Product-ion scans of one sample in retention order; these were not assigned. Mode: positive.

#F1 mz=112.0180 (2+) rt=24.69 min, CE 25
strong (>30%): 88.0043 88.5032 89.0020 97.0094 99.5122 115.9640
medium (5-30%): 98.0072 100.0111 100.5098 116.9717 117.9594 133.9743 135.9699 202.0777

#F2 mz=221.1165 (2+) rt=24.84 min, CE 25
strong (>30%): 101.7336 139.9878 150.7580 162.1789 173.4932 173.5412 173.5504 202.0777 232.3938 233.6356 295.6545 300.4538 366.4677 368.3157

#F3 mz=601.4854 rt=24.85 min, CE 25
strong (>30%): 229.0015 601.4856
medium (5-30%): 197.0118 198.9909 213.0067 214.9858 267.0900 281.1055 283.0847 297.1006
weak (<5%): 230.0014 247.0120 299.0798 341.3057

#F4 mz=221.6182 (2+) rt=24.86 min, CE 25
strong (>30%): 75.1856 99.9791 110.9270 123.4801 165.7268 173.5443 177.1275 194.1176 198.9779 202.0777 287.7032 357.7287 357.7576 429.8177

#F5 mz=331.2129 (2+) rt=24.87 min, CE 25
strong (>30%): 98.9842 171.0139 173.5475 202.0777 239.1125 241.0218 307.2124 308.2139 331.2093
medium (5-30%): 194.0299 226.1136 243.0166 262.1286 377.1834

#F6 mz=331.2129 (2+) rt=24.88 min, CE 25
strong (>30%): 171.0141 173.5482 202.0777 226.1142 241.0215 243.0171 331.2083
medium (5-30%): 97.1010 211.2055 241.1111 246.6284 363.9378 365.6971 443.1816

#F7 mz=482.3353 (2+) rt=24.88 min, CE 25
strong (>30%): 331.2135 331.7152 332.2112
medium (5-30%): 202.0777 211.2058 226.1137 227.1121 227.2002 241.0215 359.1717 377.1837 379.1825 433.2106 451.2209

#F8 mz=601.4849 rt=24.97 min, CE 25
strong (>30%): 229.0015 601.4857
medium (5-30%): 197.0118 198.9907 213.0068 214.9859 232.9965 247.0121 252.0175 267.0898 281.1058 297.1003 299.0796 341.3049

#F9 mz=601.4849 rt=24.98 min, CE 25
strong (>30%): 214.9858 229.0014 601.4861
medium (5-30%): 197.0115 198.9909 202.0777 213.0064 215.9855 230.0015 232.9965 247.0123 267.0902 281.1057 283.0853

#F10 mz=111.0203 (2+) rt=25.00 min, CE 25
strong (>30%): 69.0448 87.0041 88.0043 97.0095 99.5121 113.9636 115.9640
medium (5-30%): 77.9988 88.5031 98.5119 111.0203 116.9719 133.9745 202.0777

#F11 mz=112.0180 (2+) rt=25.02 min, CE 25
strong (>30%): 97.0095 98.0072 99.5122 100.0110 100.5098 108.5175 109.5152 112.0180 115.9640
medium (5-30%): 88.5031 107.0124 117.9596 156.9904 202.0777

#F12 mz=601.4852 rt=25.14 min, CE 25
strong (>30%): 229.0014 601.4854
medium (5-30%): 197.0117 213.0065 214.9859 267.0898 281.1056
weak (<5%): 198.9909 202.0777 230.0015 247.0121 283.0846 297.1003 341.3059

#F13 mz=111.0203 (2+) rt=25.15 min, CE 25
strong (>30%): 69.0448 87.0040 88.0043 99.5122 113.9637 115.9641
medium (5-30%): 77.9988 88.5031 89.5068 97.0095 98.5121 100.0110 133.9745 202.0777

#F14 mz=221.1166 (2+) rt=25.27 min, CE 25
strong (>30%): 109.4382 139.9875 173.5432 202.0777
medium (5-30%): 69.7101 78.4671 79.7969 119.8769 123.4133 173.5508 315.8394 322.3684 371.1093 403.0914

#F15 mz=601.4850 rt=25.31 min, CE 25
strong (>30%): 601.4861
medium (5-30%): 213.0065 214.9857 229.0015 247.0119 252.0175
weak (<5%): 197.0116 198.9910 202.0777 232.9965 267.0897 281.1057 283.0852 297.1007

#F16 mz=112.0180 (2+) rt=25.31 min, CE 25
strong (>30%): 88.0043 88.5032 89.0020 97.0095 99.5122 100.5099 115.9640
medium (5-30%): 98.0072 116.9618 116.9717 117.9595 133.9747 150.9554 202.0777

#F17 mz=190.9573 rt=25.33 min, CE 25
strong (>30%): 108.9042 149.9307
medium (5-30%): 59.0492 149.0231 167.9415
weak (<5%): 150.9356 169.0349 190.9569

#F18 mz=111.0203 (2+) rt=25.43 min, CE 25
strong (>30%): 69.0448 87.0040 97.0096 98.5119 99.5122 108.5175 111.0201 113.9636 115.9640
medium (5-30%): 96.0094 106.0147 131.9741 133.9746 202.0777

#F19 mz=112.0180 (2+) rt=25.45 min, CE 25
strong (>30%): 88.0043 88.5031 89.0020 97.0095 99.5122 100.5098 115.9640
medium (5-30%): 98.0074 100.0109 117.9592 118.9672 133.9745 150.9379 202.0777

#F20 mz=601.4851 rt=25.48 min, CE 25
strong (>30%): 229.0014 601.4855
medium (5-30%): 197.0116 213.0066 214.9859 267.0901 281.1057 283.0847
weak (<5%): 198.9908 230.0016 230.9803 232.9960 247.0122 297.1004

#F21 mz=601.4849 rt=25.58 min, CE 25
strong (>30%): 601.4854
medium (5-30%): 213.0066 214.9858 229.0015 232.9963 247.0120 252.0176 281.1055
weak (<5%): 197.0116 198.9911 202.0777 267.0894 283.0848 297.1002

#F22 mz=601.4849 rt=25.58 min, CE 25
strong (>30%): 229.0014 601.4854
medium (5-30%): 197.0116 213.0066 214.9860 230.0016 247.0118 281.1057 297.1002
weak (<5%): 202.0777 267.0897 282.1063 283.0853 299.0785

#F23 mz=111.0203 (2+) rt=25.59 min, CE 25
strong (>30%): 69.0448 87.0041 97.0095 98.5120 99.5122 100.0111 106.0147 108.5175 111.0202 115.9640
medium (5-30%): 96.0093 113.9636 131.9741 133.9745

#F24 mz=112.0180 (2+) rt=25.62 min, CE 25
strong (>30%): 88.5032 97.0095 98.0073 99.5121 100.0111 108.5174 109.5152 112.0180 115.9639 117.9594 133.9747 202.0777
medium (5-30%): 106.0148 156.9908

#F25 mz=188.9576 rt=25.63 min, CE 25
strong (>30%): 106.9045 147.9309
medium (5-30%): 165.9417

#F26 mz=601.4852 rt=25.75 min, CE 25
strong (>30%): 229.0014 601.4855
medium (5-30%): 197.0117 213.0065 214.9858 267.0899 281.1052
weak (<5%): 198.9906 202.0777 230.0016 247.0120 283.0849 297.1004 299.0800

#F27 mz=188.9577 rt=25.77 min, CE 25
strong (>30%): 106.9045 147.9310
medium (5-30%): 165.9415

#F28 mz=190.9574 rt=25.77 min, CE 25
strong (>30%): 108.9042 149.9307
medium (5-30%): 59.0492 149.0232 167.9411

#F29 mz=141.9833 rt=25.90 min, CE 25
strong (>30%): 55.0543 73.0624 100.0759 101.0597 114.0908 118.9672
medium (5-30%): 123.9664

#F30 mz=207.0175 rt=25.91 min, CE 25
strong (>30%): 115.9640
medium (5-30%): 116.9718 133.9746 156.9906 165.1136 165.9910 184.0015 202.0777
weak (<5%): 83.0605 148.0871

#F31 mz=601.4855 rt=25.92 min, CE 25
strong (>30%): 601.4855
medium (5-30%): 197.0116 213.0065 214.9858 229.0015 247.0121 252.0174 267.0900 281.1055
weak (<5%): 232.9964 238.0017 283.0851 297.1006 299.0796

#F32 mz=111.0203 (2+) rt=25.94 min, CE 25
strong (>30%): 69.0448 88.0043 99.5122 115.9641
medium (5-30%): 77.9989 87.0041 88.5032 97.0096 98.5120 113.9636 116.9719 131.9742 133.9746 202.0777

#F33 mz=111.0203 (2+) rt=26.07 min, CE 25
strong (>30%): 69.0448 87.0040 97.0095 98.5119 99.5121 108.5175 111.0202 115.9640
medium (5-30%): 88.5032 100.0111 113.9638 131.9742 133.9746 202.0777

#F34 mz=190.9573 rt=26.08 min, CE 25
strong (>30%): 108.9042 149.9306
medium (5-30%): 59.0492 149.0230 167.9413 190.9572

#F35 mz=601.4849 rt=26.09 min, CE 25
strong (>30%): 229.0014 601.4860
medium (5-30%): 197.0116 198.9910 213.0065 214.9858 230.0015 230.9983 232.9960 247.0122 267.0901 281.1057 283.0851 297.1003

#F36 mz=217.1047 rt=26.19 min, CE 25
strong (>30%): 217.1046
medium (5-30%): 70.0449 151.9407 153.9365 176.9524 202.0777

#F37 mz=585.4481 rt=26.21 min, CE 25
strong (>30%): 202.0777 214.2415 311.8629 423.2840 473.7222 498.8340
medium (5-30%): 189.9662 287.1809 323.3113

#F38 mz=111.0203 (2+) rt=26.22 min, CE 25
strong (>30%): 69.0448 97.0094 98.5119 99.5122 108.5175 111.0201 115.9640
medium (5-30%): 87.0040 100.0111 113.9635 133.9747 173.5410 173.5496 202.0777

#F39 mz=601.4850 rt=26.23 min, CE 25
strong (>30%): 229.0014 601.4854
medium (5-30%): 197.0116 213.0064 214.9857 232.9963 247.0121 252.0173 267.0901 281.1056
weak (<5%): 198.9909 238.0014 283.0845 297.1005

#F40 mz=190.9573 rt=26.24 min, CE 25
strong (>30%): 108.9042 149.9306
medium (5-30%): 59.0492 149.0231 167.9411 190.9571
weak (<5%): 167.0554

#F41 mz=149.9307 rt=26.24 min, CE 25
strong (>30%): 57.1733 67.0290 102.5781 104.0278 147.5828

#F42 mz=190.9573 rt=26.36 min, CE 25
strong (>30%): 108.9041 149.9307
medium (5-30%): 59.0492 149.0232 167.9413

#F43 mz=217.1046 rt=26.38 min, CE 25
strong (>30%): 217.1048
medium (5-30%): 79.0438 88.9786 95.8548 122.8379 150.8997 150.9312 150.9518 151.9405 153.9367 170.9497 202.0777

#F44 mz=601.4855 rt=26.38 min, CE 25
strong (>30%): 213.0066 229.0014 247.0121
medium (5-30%): 197.0116 198.9908 214.9859 232.9964 236.0228 238.0017 252.0176 267.0898 281.1056 283.0849 297.1006

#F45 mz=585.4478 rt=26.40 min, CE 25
strong (>30%): 585.4484
medium (5-30%): 202.0777
weak (<5%): 90.9622 113.9043 121.0159 146.8831 162.2036 203.0415 354.2687 411.1986 435.1946 505.6731 529.3846 545.5590

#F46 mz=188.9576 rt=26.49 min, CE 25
strong (>30%): 106.9045 147.9309
medium (5-30%): 165.9415
weak (<5%): 188.9576

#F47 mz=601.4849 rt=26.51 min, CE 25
strong (>30%): 213.0066 229.0014
medium (5-30%): 197.0116 198.9909 214.9858 230.0018 232.9962 238.0019 247.0120 252.0174 267.0897 281.1056 283.0847 297.1002

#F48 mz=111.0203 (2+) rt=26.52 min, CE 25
strong (>30%): 69.0448 88.0043 99.5122
medium (5-30%): 78.9989 87.0041 88.5032 97.0096 98.5122 113.9637 115.9640 116.9719 133.9746 173.5457 202.0777

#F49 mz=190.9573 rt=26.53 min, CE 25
strong (>30%): 108.9042 149.9306
medium (5-30%): 59.0492 149.0232 167.9412
weak (<5%): 106.9045 150.9324 150.9396

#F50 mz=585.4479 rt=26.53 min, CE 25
strong (>30%): 128.9015 202.0777 328.7293 408.6622

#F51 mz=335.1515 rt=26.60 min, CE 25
strong (>30%): 73.9664 189.0055 202.0777 203.0216 225.0420 279.0891 335.1513
medium (5-30%): 66.0032 66.0934 154.8237

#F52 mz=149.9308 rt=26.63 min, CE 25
strong (>30%): 67.0292 88.9044 114.0387

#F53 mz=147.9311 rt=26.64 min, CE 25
strong (>30%): 64.9273 123.9643
medium (5-30%): 105.9538
weak (<5%): 109.0009 135.1382

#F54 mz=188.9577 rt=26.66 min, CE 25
strong (>30%): 106.9045 147.9309
medium (5-30%): 165.9416

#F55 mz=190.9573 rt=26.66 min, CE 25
strong (>30%): 108.9041 149.9306
medium (5-30%): 149.0232 167.9413
weak (<5%): 59.0493 190.9574

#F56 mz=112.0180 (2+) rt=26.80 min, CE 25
strong (>30%): 88.0043 88.5032 89.0019 99.5121 100.5099 115.9640 117.9595 202.0777
medium (5-30%): 97.0094 98.0075 116.9619 116.9718 133.9745 150.9372

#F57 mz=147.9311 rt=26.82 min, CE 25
strong (>30%): 64.9273 123.9643
medium (5-30%): 105.9537
weak (<5%): 86.9355 146.0459 146.0676

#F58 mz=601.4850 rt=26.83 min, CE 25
strong (>30%): 213.0067 214.9859 229.0014 247.0120 281.1054
medium (5-30%): 197.0115 198.9911 232.9964 236.0228 252.0173 267.0898 283.0847 297.1002 299.0799

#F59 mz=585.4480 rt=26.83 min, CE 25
strong (>30%): 585.4482
weak (<5%): 82.9147 146.1071 153.0068 158.0578 183.8541 192.0301 202.0777 212.8008 233.9882 273.0705 529.3864

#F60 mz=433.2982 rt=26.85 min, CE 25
strong (>30%): 393.2980
medium (5-30%): 202.0777 213.0064 229.0017 380.7763 433.2987
weak (<5%): 71.0856 103.9129 214.9854 247.0123 391.2831

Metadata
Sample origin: Homo sapiens
MS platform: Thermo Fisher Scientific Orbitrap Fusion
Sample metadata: clinical group: maternal vitamin D sufficient (25-D >45 ng/mL); material: breast milk; extract: methanol; sample source: Maternal Breast Milk MS Ionization; vitamin d status: High; chromatography: Reversed phase; Phenomenex Luna C18 (100 mm x 1 mm, 3-micron, 100 angstrom Pore)
Dataset: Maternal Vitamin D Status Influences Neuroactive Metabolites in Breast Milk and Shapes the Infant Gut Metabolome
